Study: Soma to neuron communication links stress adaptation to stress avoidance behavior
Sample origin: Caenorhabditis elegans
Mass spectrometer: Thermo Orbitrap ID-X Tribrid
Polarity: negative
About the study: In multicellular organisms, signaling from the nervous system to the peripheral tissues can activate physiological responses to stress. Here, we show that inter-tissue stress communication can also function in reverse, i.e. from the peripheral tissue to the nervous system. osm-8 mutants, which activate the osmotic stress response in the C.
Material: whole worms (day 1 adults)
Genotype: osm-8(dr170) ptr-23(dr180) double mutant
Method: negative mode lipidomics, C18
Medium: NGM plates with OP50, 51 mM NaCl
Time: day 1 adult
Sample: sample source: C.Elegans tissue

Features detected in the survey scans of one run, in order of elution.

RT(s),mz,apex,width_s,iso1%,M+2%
714,573.2914,5.0e4,61,-,-
714,439.3789,4.2e4,14,-,-
715,267.1601,4.4e4,70,-,-
717,761.5330,1.2e5,9,56,-
717,435.3454,7.6e4,6,-,-
717,405.2490,5.3e4,137,-,-
717,806.5817,5.2e4,17,-,-
717,551.2707,5.1e4,52,-,-
717,397.2592,4.8e4,27,-,-
718,796.5105,8.5e4,9,-,-
720,671.4889,2.1e5,11,51,-
720,424.3793,7.8e4,8,-,-
720,353.3058,5.7e4,117,-,-
722,950.6088,1.5e5,18,47,-
722,808.5491,1.3e5,11,52,-
722,325.1655,1.2e5,681,-,-
722,483.3687,5.4e4,23,-,-
722,339.2173,4.7e4,79,-,-
722,254.2205,4.4e4,30,-,-
722,497.3844,4.3e4,37,-,-
723,767.6033,6.6e4,9,-,-
723,519.3172,5.8e4,376,-,-
723,513.3066,4.7e4,55,-,-
723,381.1915,4.2e4,14,-,-
725,778.5387,9.3e4,11,-,-
725,1483.0563,6.8e4,6,-,-
725,962.6089,6.5e4,17,74,-
725,425.2905,5.7e4,49,-,-
725,485.3116,4.9e4,107,-,-
725,411.2384,4.5e4,40,-,-
725,334.1588,4.5e4,27,-,-
726,822.5262,2.1e5,12,54,-
726,603.4481,6.7e4,8,-,-
726,427.2697,6.2e4,387,-,-
726,591.3021,6.1e4,151,-,-
726,543.2807,4.9e4,139,-,-
728,537.3462,4.2e4,23,-,-
729,764.5227,2.2e5,9,55,-
729,784.5106,6.7e4,11,-,-
729,471.2960,5.6e4,125,-,-
729,401.2904,4.8e4,47,-,-
729,437.2388,4.3e4,56,-,-
729,563.3072,4.2e4,14,-,-
731,563.2708,4.2e4,15,-,-
731,349.1864,4.2e4,30,-,-
732,854.5905,3.1e5,9,55,-
732,772.5488,7.4e4,18,-,-
732,780.5533,4.7e4,17,-,-
734,365.2671,6.5e4,55,-,-
735,886.5778,1.0e5,6,-,-
737,796.5104,1.1e5,8,-,-
737,700.3730,1.1e5,9,-,-
737,754.5297,8.0e4,8,-,-
737,730.5378,4.5e4,9,-,-
738,311.2226,1.3e5,711,-,-
738,612.5204,6.1e4,6,-,-
738,479.2496,4.3e4,49,-,-
740,1486.0850,1.6e5,9,90,47
740,892.6058,1.0e5,14,56,-
740,830.6314,6.3e4,9,-,-
740,748.5280,5.4e4,6,-,-
741,784.5487,2.9e5,9,50,-
741,816.5751,1.8e5,12,47,-
741,806.5459,5.8e4,14,-,-
741,309.1342,4.8e4,34,-,-
743,788.5436,2.1e5,11,41,-
743,758.5334,1.7e5,11,40,-
743,499.3273,5.6e4,82,-,-
744,912.5934,3.6e5,18,61,21
744,657.5311,7.0e4,6,-,-
744,850.5585,6.3e4,6,-,-
744,814.5591,5.6e4,12,-,-
744,367.1758,4.6e4,41,-,-
744,439.3789,4.3e4,35,-,-
746,787.5490,5.4e4,11,-,-
746,448.2266,5.1e4,79,-,-
747,833.5652,8.4e4,21,58,-
747,270.2154,4.3e4,41,-,-
749,767.6033,3.4e5,9,51,-
749,894.6216,2.1e5,9,47,-
749,760.5275,1.1e5,8,72,-
749,676.4914,1.1e5,8,-,-
749,810.5615,7.1e4,12,-,-
749,545.3327,4.5e4,15,-,-
750,313.0783,3.4e5,9,-,-
750,297.0470,1.1e5,9,-,-
750,794.5697,8.8e4,11,-,-
750,314.0774,7.5e4,6,-,-
750,834.5263,7.5e4,6,-,-
750,724.5237,6.4e4,9,-,-
750,257.2120,5.0e4,101,-,-
750,427.3425,4.6e4,49,-,-
750,373.2592,4.2e4,38,-,-
752,826.5589,1.3e5,9,54,-
752,501.3066,8.5e4,177,-,-
752,314.0098,6.9e4,295,-,-
752,387.2748,6.7e4,469,-,-
752,499.2908,6.2e4,398,-,-
752,270.2518,4.6e4,66,-,-
752,415.1605,4.5e4,12,-,-
752,471.3323,4.5e4,35,-,-
754,842.5902,2.6e5,12,58,-
754,587.3071,4.9e4,75,-,-
754,557.2965,4.8e4,30,-,-
754,517.2287,4.2e4,59,-,-
755,443.2471,3.6e5,14,27,-
755,808.5489,3.3e5,9,45,-
755,863.5642,1.8e5,9,61,-
755,383.2435,7.9e4,372,-,-
755,455.3010,7.0e4,72,-,-
755,478.2373,6.0e4,169,-,-
755,425.2905,6.0e4,192,-,-
755,476.2579,5.5e4,21,-,-
755,362.1898,5.2e4,27,-,-
755,345.1187,5.0e4,38,-,-
755,415.3061,5.0e4,44,-,-
755,469.2439,4.9e4,40,-,-
755,446.2473,4.8e4,73,-,-
755,439.3426,4.4e4,23,-,-
755,376.2055,4.3e4,35,-,-
757,792.5753,1.2e5,11,50,-
757,820.6156,1.2e5,6,-,-
757,764.5689,1.0e5,8,-,-
757,375.2384,7.6e4,204,-,-
757,383.2072,6.9e4,472,-,-
757,551.2706,5.5e4,62,-,-
757,405.2490,5.2e4,50,-,-
757,295.1550,4.8e4,148,-,-
757,928.5286,4.8e4,6,-,-
757,577.2864,4.6e4,67,-,-
757,573.2914,4.6e4,90,-,-
757,339.2173,4.3e4,35,-,-
757,474.2860,4.2e4,30,-,-
758,535.2758,1.4e5,437,-,-
758,864.6112,1.1e5,11,48,-
758,331.2125,5.1e4,219,-,-
758,551.3071,4.9e4,37,-,-
758,383.3163,4.9e4,111,-,-
758,559.2757,4.8e4,47,-,-
760,798.5640,1.0e5,15,58,-
760,258.1426,4.8e4,117,-,-
760,389.1449,4.4e4,46,-,-
760,563.3071,4.3e4,26,-,-
761,713.5119,6.2e4,6,-,-
763,962.6088,2.0e5,9,62,-
763,720.3544,1.2e5,8,-,-
763,822.5260,6.6e4,14,-,-
763,253.1808,4.5e4,34,-,-
764,786.5646,1.5e5,11,41,-
764,883.5811,5.3e4,6,-,-
764,337.2362,4.7e4,24,-,-
766,848.5414,1.2e5,8,-,-
766,821.6385,5.7e4,8,-,-
766,258.1062,5.4e4,98,-,-
766,415.1606,4.6e4,20,-,-
769,543.4628,2.1e5,9,36,-
769,894.6216,1.5e5,11,52,-
770,473.3998,5.0e4,8,-,-
770,513.3065,4.9e4,91,-,-
772,788.5436,3.5e5,11,45,-
772,722.5126,1.2e5,9,-,-
772,543.3172,4.8e4,69,-,-
773,810.5260,2.9e5,11,51,-
773,1459.0574,8.0e4,6,-,-
773,395.1919,5.1e4,69,-,-
773,334.1587,4.8e4,30,-,-
773,605.3177,4.6e4,105,-,-
773,257.2397,4.5e4,64,-,-
773,254.2205,4.1e4,35,-,-
775,690.5518,3.4e5,8,43,-
775,663.5335,1.4e5,8,-,-
775,773.6141,6.8e4,6,-,-
775,748.5276,6.7e4,8,-,-
775,772.5099,6.2e4,6,-,-
775,749.5928,5.3e4,6,-,-
776,850.5958,1.6e5,8,52,-
776,769.5804,1.1e5,8,-,-
776,760.5491,9.3e4,20,-,-
778,736.5281,2.0e5,9,53,-
778,815.6610,2.0e5,8,50,-
778,365.2671,6.6e4,41,-,-
778,549.2551,4.9e4,26,-,-
778,503.2129,4.2e4,67,-,-
779,819.6222,3.2e5,8,58,14
779,760.5278,1.5e5,8,61,-
781,938.6091,2.2e5,11,52,-
781,792.5752,1.4e5,11,60,-
781,859.5804,4.8e4,6,-,-
783,784.5122,1.5e5,8,62,-
783,742.5391,1.2e5,9,41,-
783,900.5932,8.5e4,23,-,-
784,780.5536,8.7e4,9,-,-
784,746.5331,7.8e4,9,-,-
784,280.2361,6.0e4,248,-,-
784,395.3162,5.7e4,47,-,-
784,770.5670,5.2e4,9,-,-
784,477.3065,4.5e4,26,-,-
786,810.5638,6.6e4,8,-,-
786,537.3460,5.1e4,26,-,-
786,609.4732,4.9e4,12,-,-
787,1488.1012,1.1e5,8,86,-
787,427.3426,4.9e4,27,-,-
787,467.3375,4.2e4,70,-,-
789,772.5487,2.4e5,9,52,-
789,495.4778,1.8e5,9,34,-
790,297.2070,8.5e4,215,-,-
790,402.2211,4.8e4,79,-,-
793,705.3161,1.0e5,17,63,-
793,645.2953,7.2e4,23,-,-
795,926.6090,3.1e5,18,-,-
795,718.3140,2.2e5,11,33,-
795,710.5119,9.9e4,8,-,-
795,517.2285,4.3e4,9,-,-
796,673.5042,1.0e5,17,-,-
798,527.5041,2.2e5,8,37,-
798,699.5775,1.6e5,8,-,-
798,685.5044,1.2e5,14,-,-
798,847.5807,8.2e4,17,55,-
798,767.5419,4.8e4,11,-,-
798,483.3687,4.7e4,58,-,-
798,270.2154,4.7e4,38,-,-
798,525.3791,4.2e4,20,-,-
799,859.6502,2.0e5,8,47,-
799,822.5257,9.3e4,9,37,-
799,301.0927,4.7e4,59,-,-
801,810.5260,2.0e5,12,-,-
801,927.6125,1.7e5,18,34,-
801,443.1919,7.4e4,369,-,-
801,563.2706,4.6e4,46,-,-
801,416.2003,4.3e4,44,-,-
802,774.5648,8.6e4,8,-,-
802,521.2600,5.5e4,49,-,-
802,327.1084,4.6e4,49,-,-
804,851.6483,3.4e5,11,46,-
804,619.4427,8.6e4,8,-,-
804,1008.6112,4.5e4,14,-,-
804,371.1343,4.4e4,82,-,-
805,449.3609,1.8e5,9,-,-
807,457.4259,3.7e5,9,29,-
807,727.5275,1.9e5,9,-,-
807,543.4628,6.3e4,8,-,-
807,589.2862,4.9e4,73,-,-
807,453.2338,4.7e4,32,-,-
808,762.5434,3.4e5,9,61,17
808,852.6114,2.4e5,9,54,-
808,894.6218,1.4e5,9,52,-
808,860.5410,1.2e5,8,-,-
808,742.5392,1.0e5,8,44,-
808,337.2359,5.2e4,26,-,-
808,577.3228,4.1e4,35,-,-
810,577.4812,6.7e4,6,-,-
810,635.4888,6.2e4,15,-,-
811,437.3057,1.7e5,8,31,-
811,674.5106,8.9e4,12,-,-
811,798.5643,5.6e4,14,-,-
811,950.6084,5.0e4,6,-,-
813,772.5489,3.0e5,9,46,-
813,736.5283,2.0e5,9,47,-
813,596.5257,1.6e5,9,60,-
813,782.5697,1.1e5,12,60,-
813,698.5123,1.1e5,11,-,-
813,365.2671,6.5e4,41,-,-
814,729.6245,1.6e5,8,52,-
814,836.5417,1.1e5,9,60,-
814,744.5547,8.4e4,18,-,-
814,792.5537,7.4e4,8,-,-
816,716.5230,3.5e5,15,48,10
816,810.5643,1.7e5,12,66,-
816,848.5411,1.3e5,9,50,-
816,900.5937,5.8e4,9,-,-
818,770.5697,2.6e5,9,51,-
818,628.5521,2.4e5,9,49,-
818,906.6215,1.8e5,11,61,-
818,321.1917,4.1e4,38,-,-
819,776.5801,2.9e5,9,50,-
819,952.6244,9.9e4,9,-,-
821,710.3136,2.0e5,8,-,-
821,713.2883,1.5e5,9,-,-
821,723.5200,1.1e5,11,-,-
821,453.4310,9.3e4,8,-,-
822,626.5361,2.6e5,9,48,-
822,566.5151,1.3e5,9,52,-
822,712.5272,6.4e4,14,-,-
824,762.5434,1.3e5,8,-,-
825,964.6247,1.7e5,9,65,-
825,774.5434,1.7e5,8,57,-
825,325.3110,5.5e4,41,-,-
825,258.1062,5.3e4,120,-,-
825,701.5306,4.9e4,8,-,-
825,885.5971,4.8e4,8,-,-
825,483.3324,4.2e4,76,-,-
827,782.5695,1.3e5,9,48,-
827,325.2019,9.5e4,180,-,-
827,459.2960,6.8e4,228,-,-
827,668.6558,5.5e4,11,-,-
827,457.3167,5.0e4,62,-,-
827,537.3464,4.7e4,17,-,-
828,690.5073,3.6e5,9,46,-
828,830.5308,3.2e5,9,53,-
828,939.6637,2.1e5,8,47,-
828,662.5117,1.0e5,12,-,-
828,1498.0638,9.5e4,6,-,-
828,688.5290,6.1e4,6,-,-
828,405.2490,5.0e4,44,-,-
828,479.2493,4.4e4,35,-,-
830,477.2701,1.6e5,99,-,-
830,1467.0619,1.2e5,6,-,-
830,358.1948,6.8e4,341,-,-
830,295.1550,4.9e4,52,-,-
830,409.2956,4.6e4,40,-,-
830,837.5447,4.5e4,6,-,-
831,699.5198,1.9e5,11,-,-
831,531.2808,9.6e4,32,-,-
831,447.1868,6.1e4,168,-,-
831,346.1585,6.0e4,352,-,-
831,357.2643,5.8e4,137,-,-
831,416.0216,5.3e4,65,-,-
831,543.2808,4.7e4,20,-,-
831,371.1343,4.5e4,59,-,-
831,571.3485,4.4e4,14,-,-
833,519.2808,1.4e5,618,-,-
833,453.3581,6.3e4,53,-,-
833,474.2861,5.7e4,40,-,-
833,545.3327,5.2e4,70,-,-
833,477.3065,5.1e4,26,-,-
833,559.2756,4.7e4,87,-,-
834,417.2126,2.7e5,799,-,-
834,545.4572,2.2e5,11,46,-
834,477.2338,2.1e5,564,24,-
834,475.2543,1.6e5,32,26,-
834,399.2020,1.3e5,577,-,-
834,429.2490,1.2e5,571,-,-
834,1434.0543,9.9e4,8,68,-
834,629.4995,9.6e4,6,-,-
834,591.3020,8.1e4,17,-,-
834,299.2226,7.7e4,469,-,-
834,345.1187,6.0e4,37,-,-
834,257.2120,6.0e4,123,-,-
834,589.3589,5.8e4,26,-,-
834,551.3070,5.3e4,11,-,-
834,376.2055,5.2e4,18,-,-
834,415.3061,4.9e4,96,-,-
834,623.4889,4.8e4,11,-,-
834,436.2266,4.3e4,37,-,-
836,373.1864,3.6e5,777,-,-
836,1460.0703,2.7e5,9,103,52
836,1486.0851,2.6e5,8,93,61
836,419.2283,2.2e5,675,-,-
836,415.2333,2.1e5,647,-,-
836,459.2596,1.6e5,568,-,-
836,445.2076,1.4e5,947,-,-
836,469.2439,5.4e4,122,-,-
836,489.3068,4.5e4,9,-,-
836,281.1757,4.2e4,26,-,-
836,439.3063,4.2e4,24,-,-
837,824.5414,3.3e5,12,49,-
837,774.5648,2.7e5,9,47,-
837,798.5260,1.8e5,15,48,-
837,798.5635,1.4e5,11,70,-
837,1490.1175,9.8e4,9,101,-
837,271.2277,9.2e4,375,-,-
837,427.3426,5.8e4,21,-,-
837,483.3687,5.3e4,62,-,-
837,281.1030,5.1e4,122,-,-
837,1482.0502,4.8e4,6,-,-
837,474.2423,4.7e4,23,-,-
837,381.3007,4.4e4,24,-,-
837,455.3738,4.1e4,47,-,-
839,772.5488,3.5e5,9,56,-
839,701.5310,1.0e5,9,-,-
839,457.2803,9.5e4,122,-,-
839,457.2076,8.0e4,554,-,-
839,397.2955,6.3e4,463,-,-
839,557.2963,4.9e4,40,-,-
839,402.2211,4.8e4,26,-,-
839,587.3070,4.7e4,30,-,-
840,790.4050,1.6e5,12,56,-
840,803.6273,1.5e5,11,68,-
840,914.6086,1.3e5,9,64,-
840,253.1808,5.6e4,20,-,-
840,367.1758,4.9e4,26,-,-
840,309.2798,4.1e4,59,-,-
842,373.2592,5.3e4,40,-,-
842,389.2542,4.5e4,18,-,-
842,460.2630,4.1e4,18,-,-
843,812.5803,9.0e4,17,56,-
843,686.5121,8.0e4,8,-,-
845,362.1908,1.4e5,17,-,-
845,830.5908,8.4e4,9,-,-
845,383.1706,7.2e4,96,-,-
845,473.2024,6.7e4,350,-,-
845,363.1837,5.8e4,11,-,-
845,404.2003,5.5e4,26,-,-
845,411.2385,4.8e4,35,-,-
846,926.6091,3.5e5,11,50,19
846,753.6243,8.5e4,9,48,-
846,598.5415,6.3e4,8,-,-
846,820.5628,4.8e4,8,-,-
848,847.5806,7.8e4,9,-,-
848,712.5279,5.7e4,14,-,-
